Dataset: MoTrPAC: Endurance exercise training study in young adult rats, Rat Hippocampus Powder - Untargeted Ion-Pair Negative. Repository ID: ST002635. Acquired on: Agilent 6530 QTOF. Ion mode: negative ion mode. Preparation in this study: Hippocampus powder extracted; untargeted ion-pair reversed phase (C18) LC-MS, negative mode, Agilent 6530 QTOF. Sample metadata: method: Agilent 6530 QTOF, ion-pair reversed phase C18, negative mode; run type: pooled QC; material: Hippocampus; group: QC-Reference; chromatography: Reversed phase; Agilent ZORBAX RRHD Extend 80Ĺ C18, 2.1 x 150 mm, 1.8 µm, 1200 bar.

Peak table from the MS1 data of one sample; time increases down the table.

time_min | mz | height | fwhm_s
9.40 | 926.939 | 8.7e2 | 9
9.41 | 707.016 | 2.5e3 | 8
9.41 | 704.042 | 2.4e3 | 7
9.41 | 726.027 | 2.3e3 | 7
9.41 | 735.016 | 1.3e3 | 9
9.41 | 791.993 | 1.1e3 | 8
9.41 | 953.580 | 1.1e3 | 5
9.41 | 975.119 | 9.2e2 | 9
9.41 | 882.218 | 8.6e2 | 10
9.43 | 650.035 | 3.3e3 | 8
9.43 | 924.267 | 2.3e3 | 8
9.43 | 732.040 | 2.0e3 | 7
9.43 | 839.288 | 1.8e3 | 7
9.43 | 942.588 | 1.7e3 | 4
9.43 | 644.030 | 1.2e3 | 8
9.43 | 728.998 | 1.2e3 | 7
9.43 | 797.238 | 1.1e3 | 7
9.43 | 898.953 | 1.1e3 | 6
9.43 | 819.992 | 8.5e2 | 7
9.45 | 967.967 | 1.4e3 | 9
9.45 | 982.020 | 1.2e3 | 7
9.45 | 535.036 | 1.1e3 | 7
9.45 | 689.360 | 1.0e3 | 5
9.46 | 112.986 | 9.7e2 | 9
9.46 | 997.099 | 8.4e2 | 8
9.48 | 130.945 | 2.6e3 | 6
9.56 | 588.074 | 2.7e3 | 7
9.56 | 505.000 | 9.2e2 | 23
9.61 | 463.011 | 1.3e3 | 14
9.61 | 381.008 | 8.9e2 | 34
9.63 | 217.003 | 8.5e2 | 16
9.65 | 733.385 | 1.2e3 | 5
9.65 | 750.002 | 1.0e3 | 7
9.65 | 736.361 | 1.0e3 | 6
9.65 | 566.122 | 8.4e2 | 5
9.66 | 580.046 | 2.4e3 | 7
9.66 | 665.026 | 1.4e3 | 8
9.66 | 982.012 | 9.0e2 | 27
9.66 | 422.996 | 8.3e2 | 10
9.68 | 643.041 | 3.4e3 | 6
9.68 | 788.068 | 1.3e3 | 5
9.71 | 590.089 | 8.4e2 | 7
9.75 | 693.394 | 8.4e2 | 4
9.76 | 137.038 | 2.2e3 | 7
9.76 | 369.276 | 2.0e3 | 9
9.76 | 132.923 | 1.2e3 | 9
9.76 | 450.275 | 8.4e2 | 4
9.78 | 59.014 | 2.6e3 | 11
9.78 | 119.035 | 9.6e2 | 8
9.78 | 764.047 | 8.4e2 | 9
9.81 | 96.960 | 3.2e3 | 5
9.81 | 840.037 | 2.0e3 | 4
9.81 | 862.017 | 1.1e3 | 6
9.83 | 780.385 | 9.5e2 | 6
9.85 | 784.066 | 1.9e3 | 4
9.85 | 762.083 | 1.0e3 | 4
9.86 | 424.124 | 8.5e2 | 5
9.88 | 771.078 | 1.4e3 | 3
9.89 | 1135.110 | 9.2e2 | 4
9.89 | 1091.146 | 8.5e2 | 5
9.89 | 1113.127 | 8.4e2 | 5
9.91 | 545.970 | 1.3e3 | 6
9.93 | 572.081 | 2.9e3 | 8
9.93 | 897.015 | 2.7e3 | 5
9.93 | 853.052 | 2.6e3 | 7
9.93 | 532.982 | 2.2e3 | 7
9.93 | 448.005 | 2.1e3 | 8
9.93 | 617.959 | 1.5e3 | 8
9.93 | 530.008 | 1.4e3 | 6
9.93 | 918.996 | 1.4e3 | 5
9.93 | 387.025 | 9.2e2 | 7
9.94 | 702.938 | 1.1e3 | 5
9.94 | 1003.973 | 8.4e2 | 5
9.98 | 824.412 | 9.3e2 | 6
10.01 | 674.084 | 1.1e3 | 6
10.04 | 633.126 | 9.3e2 | 24
10.06 | 662.157 | 1.5e3 | 5
10.08 | 326.193 | 9.2e2 | 31
10.11 | 493.106 | 9.0e2 | 7
10.13 | 868.439 | 1.0e3 | 4
10.16 | 463.012 | 1.2e3 | 5
10.21 | 387.027 | 9.0e2 | 28
10.23 | 141.017 | 8.3e2 | 17
10.33 | 225.926 | 1.0e3 | 8
10.34 | 443.250 | 1.1e3 | 7
10.36 | 469.029 | 1.1e3 | 24
10.38 | 124.985 | 1.5e3 | 8
10.43 | 653.156 | 8.4e2 | 4
10.48 | 172.991 | 1.1e3 | 5
10.51 | 984.996 | 9.9e2 | 75
10.53 | 755.151 | 8.7e2 | 8
10.54 | 959.267 | 2.0e3 | 5
10.54 | 1163.385 | 1.7e3 | 5
10.54 | 939.979 | 1.5e3 | 8
10.54 | 820.216 | 1.3e3 | 5
10.54 | 735.240 | 1.2e3 | 4
10.54 | 449.118 | 1.2e3 | 4
10.54 | 531.122 | 1.1e3 | 8
10.54 | 679.028 | 1.0e3 | 6
10.54 | 817.242 | 9.4e2 | 4
10.54 | 905.194 | 9.3e2 | 5
10.54 | 503.125 | 9.0e2 | 7
10.54 | 495.124 | 8.3e2 | 7
10.56 | 1053.167 | 3.3e3 | 5
10.56 | 770.022 | 3.0e3 | 6
10.56 | 880.239 | 2.6e3 | 6
10.56 | 594.120 | 2.0e3 | 8
10.56 | 1138.146 | 1.4e3 | 5
10.56 | 871.247 | 1.3e3 | 5
10.56 | 588.101 | 1.2e3 | 6
10.56 | 527.045 | 1.2e3 | 6
10.56 | 965.216 | 1.1e3 | 6
10.56 | 1047.215 | 8.7e2 | 4
10.56 | 1047.153 | 8.6e2 | 6
10.56 | 534.097 | 8.3e2 | 5
10.58 | 591.144 | 3.3e3 | 8
10.58 | 855.000 | 2.4e3 | 8
10.58 | 676.121 | 1.7e3 | 7
10.58 | 667.130 | 1.5e3 | 6
10.58 | 231.943 | 1.4e3 | 12
10.58 | 597.093 | 1.4e3 | 6
10.58 | 585.126 | 1.3e3 | 7
10.58 | 673.147 | 1.3e3 | 8
10.58 | 679.093 | 1.1e3 | 6
10.58 | 537.069 | 9.7e2 | 6
10.58 | 1109.928 | 8.9e2 | 6
10.59 | 1024.954 | 1.1e3 | 6
10.59 | 682.073 | 8.8e2 | 8
10.61 | 656.832 | 1.9e3 | 12
10.61 | 410.146 | 1.7e3 | 5
10.61 | 401.899 | 1.4e3 | 13
10.61 | 432.127 | 1.1e3 | 5
10.63 | 486.876 | 2.2e3 | 10
10.63 | 429.154 | 1.4e3 | 5
10.63 | 347.148 | 1.4e3 | 7
10.63 | 601.011 | 9.7e2 | 6
10.64 | 911.765 | 2.2e3 | 10
10.64 | 826.788 | 2.1e3 | 10
10.64 | 571.855 | 2.0e3 | 11
10.64 | 579.028 | 1.6e3 | 6
10.64 | 316.922 | 1.6e3 | 15
10.64 | 707.968 | 8.6e2 | 5
10.64 | 1122.994 | 8.6e2 | 16
10.64 | 962.901 | 8.4e2 | 5
10.68 | 741.810 | 2.4e3 | 10
10.68 | 996.741 | 2.0e3 | 10
10.68 | 1081.720 | 1.4e3 | 9
10.68 | 1166.701 | 1.0e3 | 8
10.71 | 828.113 | 1.0e3 | 6
10.73 | 806.132 | 3.4e3 | 5
10.73 | 891.109 | 1.3e3 | 6
10.79 | 505.988 | 1.2e3 | 9
10.83 | 480.115 | 1.5e3 | 6
10.84 | 417.120 | 2.6e3 | 7
10.84 | 502.097 | 1.2e3 | 5
10.94 | 225.927 | 8.9e2 | 5
10.98 | 387.025 | 8.6e2 | 29
10.99 | 469.028 | 9.0e2 | 13
11.03 | 1166.692 | 1.1e3 | 13
11.19 | 100.934 | 3.1e3 | 17
11.19 | 187.007 | 1.7e3 | 4
11.21 | 194.989 | 2.9e3 | 6
11.21 | 84.991 | 2.8e3 | 7
11.21 | 443.182 | 1.9e3 | 9
11.21 | 241.011 | 1.7e3 | 8
11.21 | 459.191 | 1.3e3 | 6
11.23 | 162.983 | 1.4e3 | 4
11.24 | 379.296 | 1.0e3 | 6
11.26 | 112.986 | 3.1e3 | 11
11.26 | 1124.088 | 8.5e2 | 11
11.28 | 226.995 | 2.6e3 | 7
11.28 | 161.914 | 1.8e3 | 27
11.29 | 1071.175 | 1.7e3 | 6
11.29 | 209.004 | 8.9e2 | 10
11.29 | 128.950 | 8.5e2 | 16
11.31 | 115.921 | 3.2e3 | 13
11.31 | 377.191 | 2.1e3 | 10
11.31 | 395.150 | 1.7e3 | 25
11.33 | 1093.159 | 8.3e2 | 8
11.34 | 571.854 | 3.0e3 | 10
11.34 | 116.929 | 1.6e3 | 21
11.36 | 656.831 | 3.1e3 | 6
11.36 | 401.899 | 2.3e3 | 10
11.36 | 953.043 | 1.2e3 | 7
11.36 | 1122.995 | 1.0e3 | 10
11.36 | 225.926 | 1.0e3 | 7
11.36 | 1075.696 | 9.3e2 | 6
11.36 | 1160.675 | 9.2e2 | 6
11.38 | 1081.718 | 3.0e3 | 7
11.38 | 1166.695 | 2.8e3 | 8
11.38 | 486.876 | 2.4e3 | 8
11.38 | 316.921 | 2.3e3 | 11
11.38 | 231.944 | 2.0e3 | 6
11.38 | 766.105 | 1.5e3 | 8
11.38 | 1038.022 | 1.3e3 | 8
11.38 | 868.065 | 1.1e3 | 7
11.38 | 820.767 | 8.8e2 | 11
11.43 | 259.000 | 1.4e3 | 12
11.43 | 692.127 | 9.0e2 | 6
11.44 | 131.945 | 2.1e3 | 23
11.46 | 99.926 | 1.0e3 | 10
11.49 | 339.302 | 1.9e3 | 7
11.49 | 162.998 | 1.3e3 | 7
11.49 | 133.924 | 1.2e3 | 22
11.49 | 808.118 | 1.1e3 | 5
11.51 | 399.324 | 3.4e3 | 8
11.51 | 797.102 | 9.6e2 | 6
11.52 | 402.297 | 2.3e3 | 9
11.52 | 369.241 | 1.4e3 | 5
11.54 | 367.268 | 1.8e3 | 4
11.54 | 712.124 | 1.3e3 | 5
11.54 | 967.056 | 1.1e3 | 6
11.54 | 1052.033 | 9.8e2 | 8
11.56 | 882.079 | 1.2e3 | 10
11.56 | 919.024 | 1.1e3 | 5
11.62 | 328.199 | 1.2e3 | 6
11.64 | 491.199 | 1.1e3 | 6
11.67 | 477.185 | 3.4e3 | 6
11.67 | 168.989 | 2.3e3 | 6
11.67 | 259.001 | 1.7e3 | 8
11.72 | 291.009 | 9.4e2 | 7
11.76 | 62.986 | 8.5e2 | 19
11.79 | 357.312 | 1.8e3 | 6
11.79 | 201.023 | 1.6e3 | 7
11.81 | 513.991 | 8.4e2 | 19
11.86 | 485.333 | 1.7e3 | 11
11.87 | 180.989 | 1.7e3 | 8
11.89 | 1062.014 | 1.5e3 | 12
11.89 | 955.972 | 1.3e3 | 3
11.89 | 1051.948 | 1.1e3 | 6
11.92 | 244.986 | 3.2e3 | 10
11.96 | 509.190 | 1.3e3 | 11
11.97 | 1038.016 | 1.4e3 | 10
11.99 | 343.260 | 1.5e3 | 9
12.01 | 944.500 | 1.8e3 | 6
12.01 | 346.296 | 9.3e2 | 34
12.02 | 212.995 | 1.0e3 | 14
12.07 | 161.914 | 1.6e3 | 12
12.09 | 357.312 | 2.1e3 | 7
12.12 | 836.151 | 1.1e3 | 8
12.14 | 305.025 | 8.4e2 | 10
12.16 | 469.029 | 2.3e3 | 8
12.16 | 387.026 | 2.1e3 | 6
12.16 | 141.017 | 1.5e3 | 8
12.16 | 593.020 | 1.4e3 | 4
12.16 | 633.032 | 8.3e2 | 15
12.17 | 511.018 | 1.3e3 | 14
12.17 | 554.004 | 1.2e3 | 8
12.17 | 638.980 | 8.5e2 | 14
12.19 | 547.990 | 2.7e3 | 12
12.19 | 627.017 | 2.4e3 | 7
12.19 | 587.003 | 2.2e3 | 10
12.19 | 669.006 | 1.4e3 | 18
12.19 | 632.966 | 1.0e3 | 12
12.21 | 505.001 | 2.9e3 | 12
12.21 | 589.978 | 2.1e3 | 16
12.21 | 629.992 | 1.4e3 | 15
12.21 | 219.977 | 1.3e3 | 18
12.21 | 541.970 | 1.2e3 | 9
12.21 | 713.968 | 8.7e2 | 5
12.22 | 539.000 | 2.1e3 | 9
12.22 | 541.976 | 1.4e3 | 11
12.22 | 703.004 | 1.4e3 | 7
12.22 | 621.002 | 1.3e3 | 13
12.22 | 501.960 | 1.3e3 | 5
12.22 | 665.963 | 1.3e3 | 7
12.22 | 623.976 | 1.2e3 | 8
12.22 | 598.969 | 9.7e2 | 8
12.24 | 225.927 | 3.1e3 | 22
12.24 | 545.017 | 2.7e3 | 13
12.24 | 217.003 | 2.1e3 | 7
12.24 | 580.988 | 1.6e3 | 13
12.24 | 383.983 | 1.3e3 | 15
12.24 | 510.948 | 9.3e2 | 9
12.24 | 592.953 | 8.9e2 | 16
12.24 | 428.945 | 8.7e2 | 10
12.26 | 465.988 | 2.7e3 | 12
12.26 | 389.241 | 1.6e3 | 9
12.26 | 507.976 | 1.6e3 | 15
12.26 | 456.994 | 1.5e3 | 9
12.26 | 119.035 | 1.5e3 | 10
12.26 | 299.007 | 1.4e3 | 10
12.26 | 374.992 | 1.4e3 | 10
12.26 | 583.963 | 1.3e3 | 11
12.26 | 498.986 | 1.2e3 | 10
12.26 | 243.901 | 1.2e3 | 10
12.26 | 425.972 | 1.2e3 | 18
12.26 | 744.994 | 1.0e3 | 7
12.26 | 340.998 | 9.7e2 | 13
12.26 | 556.974 | 9.6e2 | 14
12.26 | 704.980 | 9.4e2 | 14
12.26 | 710.994 | 8.9e2 | 10
12.27 | 381.010 | 2.7e3 | 13
12.27 | 422.999 | 2.1e3 | 22
12.27 | 427.354 | 1.5e3 | 6
12.29 | 430.328 | 2.5e3 | 6
12.29 | 468.960 | 1.0e3 | 19
12.29 | 218.987 | 9.3e2 | 7
12.29 | 705.981 | 8.7e2 | 10
12.31 | 262.976 | 1.6e3 | 6
12.31 | 650.813 | 1.2e3 | 25
12.31 | 380.280 | 1.0e3 | 8
12.32 | 276.992 | 1.4e3 | 14
12.34 | 310.904 | 1.0e3 | 22
12.34 | 480.985 | 9.4e2 | 29
12.34 | 541.195 | 8.9e2 | 8
12.36 | 311.123 | 1.4e3 | 5
12.37 | 395.881 | 9.1e2 | 23
12.37 | 711.999 | 8.8e2 | 8
12.44 | 625.030 | 8.9e2 | 10
12.46 | 839.147 | 9.3e2 | 6
12.47 | 924.124 | 1.5e3 | 6
12.47 | 1009.104 | 1.1e3 | 8
12.47 | 308.998 | 9.4e2 | 17
12.47 | 1094.083 | 8.4e2 | 7
12.47 | 577.025 | 8.3e2 | 7
12.51 | 510.950 | 9.1e2 | 21
12.51 | 598.971 | 8.4e2 | 12
12.56 | 507.974 | 1.1e3 | 12
12.56 | 990.725 | 1.0e3 | 26
12.57 | 294.983 | 1.9e3 | 5
12.57 | 675.022 | 8.6e2 | 10
12.57 | 591.042 | 8.6e2 | 6
12.57 | 605.040 | 8.5e2 | 9
12.57 | 599.020 | 8.3e2 | 9
12.59 | 820.769 | 1.2e3 | 6
12.59 | 637.034 | 1.0e3 | 8
12.59 | 741.027 | 9.6e2 | 10
12.61 | 513.993 | 1.0e3 | 23
12.61 | 777.050 | 8.3e2 | 11
12.62 | 514.284 | 2.1e3 | 8
12.62 | 735.793 | 1.2e3 | 36
12.62 | 1160.679 | 1.0e3 | 39
12.62 | 513.023 | 1.0e3 | 11
12.62 | 707.039 | 9.5e2 | 8
12.62 | 555.009 | 8.8e2 | 9
12.62 | 531.048 | 8.6e2 | 13
12.64 | 649.045 | 1.1e3 | 12
12.64 | 757.022 | 9.3e2 | 16
12.64 | 655.047 | 9.1e2 | 7
12.64 | 699.026 | 9.0e2 | 4
12.66 | 463.014 | 1.4e3 | 20
12.66 | 597.247 | 1.2e3 | 5
12.66 | 625.040 | 1.1e3 | 8
12.66 | 454.052 | 9.3e2 | 4
12.66 | 581.030 | 8.9e2 | 8
12.67 | 484.377 | 2.0e3 | 7
12.67 | 579.029 | 1.1e3 | 15
12.67 | 554.013 | 9.5e2 | 6
12.67 | 563.023 | 8.3e2 | 7
12.69 | 717.020 | 1.1e3 | 5
12.69 | 643.028 | 1.1e3 | 7
12.69 | 739.056 | 9.8e2 | 6
12.71 | 655.027 | 9.8e2 | 9
12.71 | 603.047 | 9.8e2 | 8
12.71 | 577.031 | 9.8e2 | 10
12.71 | 547.989 | 9.5e2 | 12
12.72 | 745.032 | 1.0e3 | 13
12.72 | 663.030 | 1.0e3 | 9
12.72 | 673.023 | 8.3e2 | 5
12.74 | 554.008 | 1.6e3 | 33
12.74 | 647.023 | 1.1e3 | 7
12.74 | 751.065 | 8.8e2 | 8
12.74 | 343.259 | 8.3e2 | 14
12.76 | 635.029 | 1.2e3 | 8
12.76 | 667.030 | 1.2e3 | 7
12.76 | 697.028 | 1.2e3 | 16
12.76 | 761.028 | 1.1e3 | 11
12.76 | 607.028 | 1.0e3 | 9
12.76 | 905.747 | 1.0e3 | 31
12.76 | 753.043 | 9.8e2 | 11
12.76 | 719.022 | 9.8e2 | 13
12.77 | 339.301 | 1.3e3 | 14
12.79 | 559.041 | 1.3e3 | 16
12.79 | 529.020 | 1.3e3 | 12
12.79 | 474.979 | 1.2e3 | 26
12.79 | 749.030 | 1.1e3 | 9
12.79 | 605.026 | 1.0e3 | 6
12.81 | 595.997 | 1.5e3 | 27
12.81 | 633.032 | 1.2e3 | 14
12.81 | 715.037 | 1.2e3 | 15
12.81 | 615.038 | 1.1e3 | 5
12.81 | 326.989 | 8.4e2 | 13
12.82 | 663.022 | 1.8e3 | 7
12.82 | 761.040 | 1.2e3 | 6
12.82 | 587.030 | 1.2e3 | 13
12.82 | 699.031 | 1.2e3 | 10
12.82 | 665.036 | 1.1e3 | 8
12.82 | 737.023 | 1.1e3 | 11
12.82 | 519.031 | 9.1e2 | 7
12.84 | 717.028 | 1.6e3 | 7
12.84 | 545.031 | 1.4e3 | 16
12.84 | 537.022 | 1.2e3 | 5
12.84 | 431.288 | 1.2e3 | 10
12.84 | 377.191 | 1.2e3 | 8
12.84 | 847.047 | 1.1e3 | 11
12.84 | 711.037 | 1.1e3 | 18
12.84 | 305.023 | 1.1e3 | 12
12.84 | 839.048 | 1.0e3 | 11
12.84 | 541.030 | 1.0e3 | 13
